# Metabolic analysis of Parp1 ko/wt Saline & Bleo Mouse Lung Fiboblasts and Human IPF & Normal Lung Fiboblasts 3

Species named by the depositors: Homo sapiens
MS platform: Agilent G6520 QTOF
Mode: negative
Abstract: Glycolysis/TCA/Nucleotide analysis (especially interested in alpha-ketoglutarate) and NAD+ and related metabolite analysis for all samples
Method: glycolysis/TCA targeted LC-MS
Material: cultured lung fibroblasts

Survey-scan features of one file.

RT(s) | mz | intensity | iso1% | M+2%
130 | 800.552 | 7.8e2 | - | -
130 | 678.582 | 7.5e2 | - | -
130 | 582.501 | 7.2e2 | - | -
130 | 348.273 | 7.1e2 | - | -
130 | 571.468 | 6.6e2 | - | -
130 | 178.086 | 6.6e2 | - | -
130 | 430.871 | 6.1e2 | - | -
130 | 583.373 | 6.0e2 | - | -
130 | 626.510 | 6.0e2 | - | -
131 | 241.056 | 1.2e3 | - | -
131 | 402.327 | 1.1e3 | - | -
131 | 551.520 | 1.0e3 | - | -
131 | 821.590 | 1.0e3 | - | -
131 | 832.613 | 7.3e2 | 62 | -
131 | 564.355 | 6.8e2 | - | -
131 | 186.973 | 6.4e2 | - | -
131 | 708.652 | 5.7e2 | - | -
132 | 149.009 | 1.5e3 | - | -
132 | 315.076 | 1.2e3 | - | -
132 | 425.300 | 1.1e3 | - | -
132 | 822.575 | 1.1e3 | - | -
132 | 552.335 | 1.1e3 | - | -
132 | 767.524 | 1.1e3 | - | -
132 | 299.011 | 1.1e3 | - | -
132 | 544.337 | 8.9e2 | - | -
132 | 848.598 | 8.9e2 | - | -
132 | 689.546 | 8.5e2 | - | -
132 | 789.573 | 6.7e2 | - | -
133 | 846.614 | 1.6e3 | 56 | -
133 | 878.623 | 1.5e3 | - | -
133 | 855.607 | 1.2e3 | 61 | -
133 | 839.569 | 1.1e3 | - | -
133 | 304.235 | 8.9e2 | - | -
133 | 871.663 | 8.7e2 | - | -
133 | 865.579 | 8.1e2 | - | -
133 | 894.619 | 8.1e2 | - | -
133 | 754.536 | 7.8e2 | 48 | -
133 | 286.224 | 7.1e2 | - | -
133 | 750.545 | 7.1e2 | - | -
133 | 440.293 | 6.8e2 | - | -
133 | 693.963 | 6.5e2 | - | -
133 | 187.097 | 6.1e2 | - | -
133 | 753.535 | 6.0e2 | - | -
133 | 616.470 | 5.9e2 | - | -
133 | 284.204 | 5.8e2 | - | -
134 | 91.022 | 1.3e3 | - | -
134 | 796.547 | 1.2e3 | - | -
134 | 788.546 | 1.2e3 | - | -
134 | 700.555 | 1.0e3 | - | -
134 | 451.317 | 9.7e2 | - | -
134 | 877.611 | 7.7e2 | - | -
134 | 832.601 | 7.3e2 | - | -
134 | 1034.986 | 6.6e2 | - | -
135 | 845.610 | 1.4e3 | - | -
135 | 391.257 | 1.0e3 | - | -
135 | 451.325 | 9.3e2 | - | -
135 | 646.611 | 8.1e2 | 63 | -
135 | 441.281 | 7.6e2 | - | -
135 | 478.065 | 7.5e2 | - | -
135 | 567.381 | 6.7e2 | - | -
135 | 733.543 | 6.3e2 | - | -
135 | 371.060 | 6.1e2 | - | -
135 | 702.550 | 6.1e2 | - | -
135 | 747.564 | 5.9e2 | - | -
136 | 764.554 | 1.7e3 | 55 | -
136 | 465.319 | 1.7e3 | - | -
136 | 795.552 | 1.1e3 | - | -
136 | 814.541 | 1.1e3 | 65 | -
136 | 485.275 | 1.0e3 | - | -
136 | 880.636 | 9.2e2 | - | -
136 | 477.378 | 9.2e2 | - | -
136 | 818.302 | 8.5e2 | 61 | -
136 | 327.232 | 7.6e2 | - | -
136 | 723.515 | 7.0e2 | - | -
136 | 612.543 | 6.7e2 | - | -
136 | 686.569 | 6.6e2 | - | -
136 | 277.122 | 6.3e2 | - | -
136 | 235.176 | 6.2e2 | - | -
136 | 879.630 | 6.1e2 | - | -
136 | 115.038 | 6.0e2 | - | -
136 | 715.572 | 5.8e2 | - | -
137 | 149.010 | 1.5e3 | - | -
137 | 864.577 | 1.5e3 | - | -
137 | 158.126 | 1.4e3 | - | -
137 | 312.290 | 1.4e3 | - | -
137 | 135.046 | 1.3e3 | - | -
137 | 403.334 | 1.1e3 | - | -
137 | 377.276 | 1.0e3 | - | -
137 | 688.550 | 9.6e2 | - | -
137 | 464.309 | 9.3e2 | - | -
137 | 602.342 | 9.3e2 | - | -
137 | 418.318 | 8.4e2 | - | -
137 | 644.593 | 5.9e2 | - | -
138 | 223.180 | 1.0e3 | - | -
138 | 305.021 | 9.8e2 | - | -
139 | 60.018 | 9.4e2 | - | -
139 | 449.173 | 9.0e2 | - | -
139 | 337.327 | 7.2e2 | - | -
139 | 171.101 | 7.1e2 | - | -
140 | 219.175 | 1.5e3 | - | -
140 | 166.041 | 1.4e3 | - | -
140 | 807.993 | 1.1e3 | - | -
140 | 541.365 | 8.4e2 | - | -
140 | 142.021 | 7.8e2 | - | -
140 | 342.305 | 6.9e2 | - | -
140 | 877.618 | 5.8e2 | - | -
141 | 685.556 | 1.1e3 | - | -
141 | 193.052 | 8.3e2 | - | -
141 | 476.364 | 7.0e2 | - | -
141 | 208.069 | 5.8e2 | - | -
142 | 261.061 | 1.2e3 | - | -
142 | 538.513 | 7.2e2 | - | -
142 | 348.273 | 6.0e2 | - | -
143 | 476.070 | 1.1e3 | - | -
143 | 416.308 | 7.6e2 | - | -
143 | 354.851 | 6.6e2 | - | -
143 | 317.097 | 6.5e2 | - | -
143 | 440.293 | 6.4e2 | - | -
143 | 399.307 | 6.3e2 | - | -
143 | 356.103 | 6.0e2 | - | -
143 | 555.351 | 6.0e2 | - | -
144 | 646.617 | 8.2e2 | - | -
144 | 492.043 | 8.2e2 | - | -
144 | 708.646 | 7.2e2 | - | -
144 | 405.198 | 7.2e2 | - | -
144 | 494.034 | 6.9e2 | - | -
144 | 344.173 | 6.6e2 | - | -
144 | 831.584 | 6.3e2 | - | -
144 | 269.246 | 6.0e2 | - | -
145 | 297.048 | 1.5e3 | - | -
145 | 305.027 | 1.1e3 | - | -
145 | 211.093 | 8.6e2 | - | -
145 | 223.176 | 8.0e2 | - | -
145 | 326.107 | 7.4e2 | - | -
145 | 279.029 | 6.6e2 | - | -
145 | 375.299 | 6.2e2 | - | -
146 | 253.215 | 1.7e3 | - | -
146 | 343.317 | 8.1e2 | - | -
146 | 571.467 | 8.0e2 | - | -
146 | 399.300 | 6.6e2 | - | -
146 | 329.245 | 6.3e2 | - | -
146 | 174.987 | 6.3e2 | - | -
147 | 802.561 | 1.3e3 | - | -
147 | 143.034 | 1.2e3 | - | -
147 | 478.063 | 7.3e2 | - | -
147 | 242.079 | 6.4e2 | - | -
148 | 125.036 | 1.0e3 | - | -
148 | 279.230 | 9.7e2 | - | -
148 | 429.243 | 6.6e2 | - | -
148 | 283.048 | 6.5e2 | - | -
148 | 388.817 | 6.1e2 | - | -
150 | 347.010 | 9.2e2 | - | -
150 | 130.086 | 8.1e2 | - | -
151 | 176.988 | 1.3e3 | - | -
151 | 305.023 | 1.1e3 | - | -
151 | 387.017 | 7.2e2 | - | -
152 | 199.167 | 8.4e2 | - | -
152 | 494.043 | 6.1e2 | - | -
152 | 722.663 | 5.9e2 | - | -
153 | 115.076 | 1.4e3 | - | -
153 | 127.050 | 8.7e2 | - | -
153 | 221.152 | 8.4e2 | - | -
154 | 227.073 | 9.0e2 | - | -
155 | 240.062 | 1.7e3 | - | -
155 | 796.019 | 1.3e3 | - | -
155 | 978.976 | 1.2e3 | - | -
155 | 828.985 | 1.0e3 | - | -
155 | 1006.975 | 6.4e2 | - | -
155 | 165.978 | 6.2e2 | - | -
156 | 305.246 | 9.2e2 | - | -
156 | 481.964 | 8.3e2 | - | -
157 | 423.138 | 1.1e3 | - | -
157 | 422.148 | 9.8e2 | - | -
157 | 388.826 | 8.3e2 | - | -
157 | 219.041 | 8.0e2 | - | -
157 | 687.558 | 6.7e2 | - | -
157 | 391.253 | 6.0e2 | - | -
158 | 218.035 | 1.6e3 | - | -
158 | 115.075 | 1.5e3 | - | -
158 | 767.522 | 1.2e3 | - | -
158 | 365.242 | 9.7e2 | - | -
158 | 393.274 | 8.9e2 | - | -
158 | 800.540 | 8.9e2 | - | -
158 | 1005.012 | 7.2e2 | - | -
158 | 116.928 | 6.8e2 | - | -
159 | 693.970 | 1.7e3 | - | -
159 | 754.543 | 1.5e3 | 59 | 58
159 | 218.031 | 1.3e3 | - | -
159 | 757.980 | 1.2e3 | - | -
159 | 357.929 | 1.1e3 | - | -
159 | 279.036 | 1.1e3 | - | -
159 | 247.041 | 1.0e3 | - | -
159 | 469.944 | 9.7e2 | - | -
159 | 803.564 | 8.7e2 | - | -
159 | 390.824 | 8.1e2 | - | -
159 | 994.028 | 7.6e2 | - | -
159 | 425.296 | 6.9e2 | - | -
159 | 571.465 | 6.6e2 | - | -
159 | 883.003 | 6.3e2 | - | -
159 | 577.339 | 6.2e2 | - | -
159 | 1015.984 | 6.0e2 | - | -
160 | 683.590 | 1.5e3 | - | -
160 | 265.062 | 1.3e3 | - | -
160 | 283.051 | 1.1e3 | - | -
160 | 183.003 | 9.3e2 | - | -
160 | 831.572 | 9.1e2 | - | -
160 | 884.009 | 8.9e2 | - | -
160 | 814.527 | 8.5e2 | - | -
160 | 425.304 | 8.4e2 | - | -
160 | 171.099 | 8.1e2 | - | -
160 | 424.787 | 6.9e2 | - | -
160 | 322.186 | 6.0e2 | - | -
161 | 150.932 | 1.7e3 | - | -
161 | 558.326 | 1.5e3 | - | -
161 | 556.320 | 1.5e3 | - | -
161 | 1007.999 | 1.4e3 | - | -
161 | 152.931 | 1.3e3 | - | -
161 | 388.154 | 1.3e3 | - | -
161 | 884.003 | 1.1e3 | - | -
161 | 603.958 | 1.0e3 | - | -
161 | 593.979 | 1.0e3 | - | -
161 | 840.003 | 1.0e3 | - | -
161 | 656.565 | 8.9e2 | 60 | -
161 | 687.546 | 6.8e2 | - | -
161 | 167.066 | 5.9e2 | - | -
162 | 211.130 | 1.6e3 | - | -
162 | 516.318 | 1.4e3 | - | -
162 | 528.293 | 8.5e2 | - | -
162 | 347.136 | 7.0e2 | - | -
162 | 481.968 | 7.0e2 | - | -
162 | 482.323 | 5.9e2 | - | -
162 | 578.318 | 5.9e2 | - | -
163 | 552.334 | 1.6e3 | 39 | -
163 | 842.592 | 1.2e3 | - | -
163 | 305.113 | 1.1e3 | - | -
163 | 602.340 | 8.8e2 | - | -
163 | 199.165 | 8.1e2 | - | -
163 | 994.031 | 8.0e2 | - | -
163 | 709.942 | 7.0e2 | - | -
164 | 759.573 | 1.7e3 | - | -
164 | 866.592 | 1.2e3 | 48 | -
164 | 868.609 | 1.2e3 | 58 | -
164 | 1046.007 | 1.1e3 | 40 | -
164 | 531.300 | 8.6e2 | - | -
164 | 347.004 | 8.5e2 | - | -
164 | 564.364 | 8.4e2 | - | -
164 | 538.346 | 7.3e2 | - | -
164 | 480.309 | 5.8e2 | - | -
165 | 802.571 | 1.2e3 | - | -
165 | 817.583 | 8.2e2 | - | -
165 | 871.684 | 7.5e2 | 51 | -
165 | 223.073 | 6.9e2 | - | -
165 | 433.126 | 6.5e2 | - | -
165 | 838.562 | 6.4e2 | - | -
165 | 130.082 | 5.9e2 | - | -
166 | 356.101 | 1.5e3 | - | -
166 | 150.001 | 1.4e3 | - | -
166 | 567.384 | 1.2e3 | - | -
166 | 125.035 | 1.1e3 | - | -
166 | 850.599 | 9.9e2 | - | -
167 | 242.087 | 1.2e3 | - | -
167 | 284.269 | 1.2e3 | - | -
167 | 212.082 | 6.9e2 | - | -
167 | 781.570 | 6.4e2 | - | -
168 | 795.564 | 1.1e3 | - | -
168 | 403.110 | 8.5e2 | - | -
169 | 715.971 | 1.1e3 | - | -
169 | 999.007 | 7.5e2 | - | -
169 | 471.178 | 6.2e2 | - | -
170 | 708.491 | 7.3e2 | - | -
170 | 332.054 | 6.9e2 | - | -
170 | 960.965 | 6.1e2 | - | -
171 | 700.529 | 1.5e3 | 72 | 55
171 | 760.520 | 1.4e3 | - | -
171 | 672.501 | 9.0e2 | 39 | -
171 | 112.050 | 8.0e2 | - | -
171 | 796.562 | 6.7e2 | - | -
172 | 744.547 | 1.5e3 | - | -
172 | 305.031 | 9.9e2 | - | -
172 | 715.506 | 8.9e2 | - | -
172 | 672.494 | 8.3e2 | 41 | -
173 | 714.510 | 1.7e3 | 50 | -
173 | 263.094 | 1.4e3 | - | -
173 | 269.081 | 9.7e2 | - | -
173 | 287.094 | 6.1e2 | - | -
174 | 688.499 | 8.5e2 | - | -
174 | 421.137 | 8.4e2 | - | -
174 | 728.546 | 8.2e2 | - | -
174 | 253.088 | 7.2e2 | - | -
174 | 989.011 | 6.3e2 | - | -
175 | 674.507 | 6.4e2 | - | -
176 | 183.066 | 1.4e3 | - | -
176 | 261.060 | 1.3e3 | - | -
176 | 183.005 | 9.6e2 | - | -
176 | 760.530 | 7.4e2 | - | -
177 | 225.080 | 6.3e2 | - | -
178 | 433.124 | 9.9e2 | - | -
178 | 219.040 | 7.4e2 | - | -
178 | 313.080 | 6.9e2 | - | -
178 | 745.558 | 6.2e2 | - | -
178 | 588.493 | 5.8e2 | - | -
179 | 189.006 | 5.8e2 | - | -
180 | 437.289 | 1.4e3 | - | -
180 | 279.234 | 7.3e2 | - | -
180 | 297.070 | 6.6e2 | - | -
180 | 387.014 | 6.5e2 | - | -
180 | 304.234 | 5.8e2 | - | -
181 | 183.066 | 1.7e3 | - | -
181 | 199.168 | 7.2e2 | - | -
181 | 289.260 | 6.5e2 | - | -
181 | 491.337 | 6.3e2 | - | -
182 | 357.094 | 9.3e2 | - | -
182 | 477.327 | 8.2e2 | - | -
182 | 211.072 | 7.6e2 | - | -
182 | 463.310 | 6.8e2 | - | -
182 | 142.021 | 6.6e2 | - | -
182 | 283.049 | 6.1e2 | - | -
183 | 302.066 | 1.6e3 | - | -
183 | 301.109 | 1.2e3 | - | -
183 | 684.603 | 1.1e3 | - | -
183 | 304.061 | 7.1e2 | - | -
183 | 429.010 | 5.8e2 | - | -
184 | 172.957 | 1.3e3 | - | -
184 | 257.076 | 8.6e2 | - | -
184 | 156.989 | 8.4e2 | - | -
185 | 242.176 | 1.1e3 | - | -
185 | 698.617 | 8.6e2 | - | -
185 | 356.098 | 8.1e2 | - | -
185 | 1034.988 | 7.2e2 | - | -
185 | 380.992 | 7.0e2 | - | -
186 | 299.002 | 9.8e2 | - | -
186 | 174.991 | 8.1e2 | - | -
186 | 244.064 | 7.4e2 | - | -
187 | 301.105 | 8.1e2 | - | -
187 | 388.819 | 6.0e2 | - | -
187 | 968.991 | 5.9e2 | - | -
188 | 137.033 | 6.7e2 | - | -
188 | 531.199 | 6.5e2 | - | -
188 | 366.143 | 6.3e2 | - | -
190 | 230.091 | 1.1e3 | - | -
190 | 263.097 | 1.0e3 | - | -
190 | 572.475 | 9.7e2 | - | -
191 | 872.545 | 1.5e3 | 56 | -
191 | 177.041 | 7.2e2 | - | -
191 | 757.982 | 6.6e2 | - | -
191 | 492.338 | 6.5e2 | - | -
191 | 152.931 | 6.3e2 | - | -
191 | 181.007 | 6.1e2 | - | -
192 | 253.219 | 9.4e2 | - | -
192 | 305.249 | 6.4e2 | - | -
192 | 94.925 | 6.2e2 | - | -
193 | 174.993 | 1.2e3 | - | -
193 | 266.089 | 1.1e3 | - | -
193 | 150.936 | 9.5e2 | - | -
193 | 310.126 | 9.2e2 | - | -
193 | 858.972 | 8.0e2 | - | -
193 | 859.542 | 5.8e2 | - | -
194 | 281.043 | 1.6e3 | - | -
195 | 130.062 | 1.6e3 | - | -
195 | 857.529 | 9.4e2 | 66 | 45
195 | 490.281 | 7.4e2 | - | -
195 | 829.494 | 6.5e2 | - | -
196 | 833.530 | 1.3e3 | 61 | -
196 | 1036.066 | 6.4e2 | - | -
197 | 807.515 | 1.7e3 | 48 | -
197 | 787.457 | 1.0e3 | - | -
197 | 831.517 | 1.0e3 | 52 | -
197 | 800.548 | 1.0e3 | - | -
197 | 154.946 | 6.8e2 | - | -
197 | 477.288 | 6.4e2 | - | -
197 | 843.766 | 6.1e2 | - | -
198 | 849.558 | 8.8e2 | - | -
198 | 463.302 | 8.2e2 | - | -
198 | 810.530 | 7.6e2 | - | -
198 | 456.177 | 7.0e2 | - | -
198 | 813.483 | 5.8e2 | - | -
199 | 789.474 | 1.6e3 | - | -
199 | 781.502 | 1.5e3 | 50 | -
199 | 809.528 | 1.4e3 | 45 | -
199 | 811.544 | 9.2e2 | 61 | -
199 | 131.035 | 8.1e2 | - | -
199 | 271.092 | 7.4e2 | - | -
199 | 596.331 | 7.1e2 | - | -
199 | 466.316 | 6.3e2 | - | -
200 | 780.026 | 1.1e3 | - | -
200 | 790.513 | 1.0e3 | - | -
200 | 305.246 | 7.8e2 | - | -
200 | 738.517 | 7.8e2 | - | -
200 | 240.079 | 6.4e2 | - | -
201 | 765.491 | 1.6e3 | - | -
201 | 783.516 | 1.3e3 | 42 | -
201 | 526.290 | 9.0e2 | - | -
201 | 835.535 | 7.6e2 | - | -
201 | 266.092 | 6.1e2 | - | -
202 | 741.469 | 1.6e3 | - | -
202 | 801.560 | 8.3e2 | - | -
202 | 785.533 | 8.0e2 | - | -
203 | 455.178 | 1.6e3 | - | -
203 | 437.285 | 1.2e3 | - | -
203 | 156.990 | 8.1e2 | - | -
